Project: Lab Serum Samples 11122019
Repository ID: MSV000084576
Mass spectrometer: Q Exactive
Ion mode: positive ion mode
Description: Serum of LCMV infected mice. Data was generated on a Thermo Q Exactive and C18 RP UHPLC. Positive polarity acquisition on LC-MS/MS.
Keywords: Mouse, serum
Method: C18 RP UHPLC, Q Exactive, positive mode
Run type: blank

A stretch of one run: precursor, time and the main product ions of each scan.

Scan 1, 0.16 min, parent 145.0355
{"data": [[123.0232,0.026],[122.0196,1.000],[121.9662,0.084],[104.0095,0.021],[102.9708,0.025],[97.0082,0.115],[84.9603,0.178],[67.9357,0.023],[62.9299,0.022]]}

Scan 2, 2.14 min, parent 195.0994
{"data": [[154.9903,0.032],[149.9848,0.025],[135.0444,0.055],[131.9745,0.687],[113.9641,1.000],[111.9686,0.022],[90.9483,0.097],[72.9378,0.247]]}

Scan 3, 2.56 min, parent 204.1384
{"data": [[204.1386,0.458],[189.1152,0.020],[154.9903,0.097],[131.9745,0.584],[113.9641,1.000],[112.9669,0.021],[111.9687,0.020],[90.9482,0.038],[72.9378,0.094]]}

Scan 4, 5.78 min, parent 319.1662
{"data": [[319.1672,1.000],[90.9773,0.052],[87.9775,0.036],[60.0385,0.032]]}

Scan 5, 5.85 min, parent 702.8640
{"data": [[430.9142,0.039],[362.9269,0.173],[294.9392,0.055],[226.9517,1.000],[158.9643,0.556],[90.9773,0.514]]}

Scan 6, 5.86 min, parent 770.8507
{"data": [[430.9145,0.094],[362.9256,0.182],[294.9411,0.051],[226.9518,1.000],[158.9644,0.470],[90.9773,0.410]]}

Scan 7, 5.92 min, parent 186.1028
{"data": [[172.0863,0.740],[172.0740,0.183],[148.0870,1.000],[147.0536,0.182],[129.1009,0.162],[122.9653,0.543],[107.0610,0.543]]}

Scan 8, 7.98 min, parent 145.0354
{"data": [[145.0352,0.023],[123.0236,0.021],[122.0196,1.000],[121.9663,0.092],[104.0093,0.028],[102.9708,0.051],[97.0083,0.112],[84.9604,0.132]]}

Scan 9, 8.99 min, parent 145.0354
{"data": [[122.0196,1.000],[121.9664,0.062],[102.9709,0.029],[97.0082,0.123],[84.9604,0.159]]}

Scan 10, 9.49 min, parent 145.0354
{"data": [[122.0196,1.000],[121.9665,0.062],[102.9707,0.025],[97.0081,0.124],[84.9604,0.154],[78.9978,0.021]]}

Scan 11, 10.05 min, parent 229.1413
{"data": [[229.1416,1.000],[140.9955,0.054],[127.9960,0.063]]}

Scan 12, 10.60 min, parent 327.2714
{"data": [[327.2753,0.262],[117.0368,0.071],[97.1019,0.069],[95.0165,1.000],[77.0061,0.162],[69.0705,0.047]]}

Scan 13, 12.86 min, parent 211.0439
{"data": [[197.9682,0.064],[195.0127,0.101],[170.0305,0.137],[168.0771,0.284],[152.0068,1.000],[151.0112,0.076],[150.0668,0.071],[126.0197,0.060],[126.0108,0.058],[83.0223,0.074],[79.0924,0.052]]}

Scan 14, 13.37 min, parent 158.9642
{"data": [[90.9773,1.000]]}

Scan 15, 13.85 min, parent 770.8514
{"data": [[430.9143,0.081],[362.9262,0.179],[294.9389,0.034],[226.9516,1.000],[158.9642,0.535],[90.9772,0.401]]}

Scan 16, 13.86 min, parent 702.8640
{"data": [[430.9134,0.029],[362.9256,0.132],[294.9391,0.051],[226.9516,1.000],[158.9643,0.558],[90.9772,0.453]]}

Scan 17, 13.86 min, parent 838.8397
{"data": [[806.2866,0.037],[630.9569,0.038],[430.9121,0.144],[395.3813,0.031],[367.4175,0.029],[362.9268,0.209],[294.9403,0.046],[226.9730,0.057],[226.9516,1.000],[185.0229,0.026],[179.1570,0.029],[158.9642,0.374],[149.1829,0.026],[90.9772,0.356],[90.8635,0.023],[74.0990,0.030]]}

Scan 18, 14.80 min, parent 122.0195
{"data": [[122.0195,1.000],[118.0355,0.040],[116.9665,0.038],[100.0248,0.108],[99.0039,0.081],[97.0081,0.318],[79.0549,0.043],[72.9379,0.063],[62.9296,0.058]]}

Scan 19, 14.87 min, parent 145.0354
{"data": [[122.0195,1.000],[121.9665,0.153],[104.0090,0.030],[103.9560,0.022],[102.9706,0.034],[97.0082,0.099],[84.9603,0.125],[62.9298,0.041]]}

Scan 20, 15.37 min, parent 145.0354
{"data": [[122.0195,1.000],[121.9663,0.088],[104.0094,0.029],[102.9709,0.024],[97.0083,0.118],[84.9603,0.138],[78.9976,0.021],[62.9296,0.021]]}
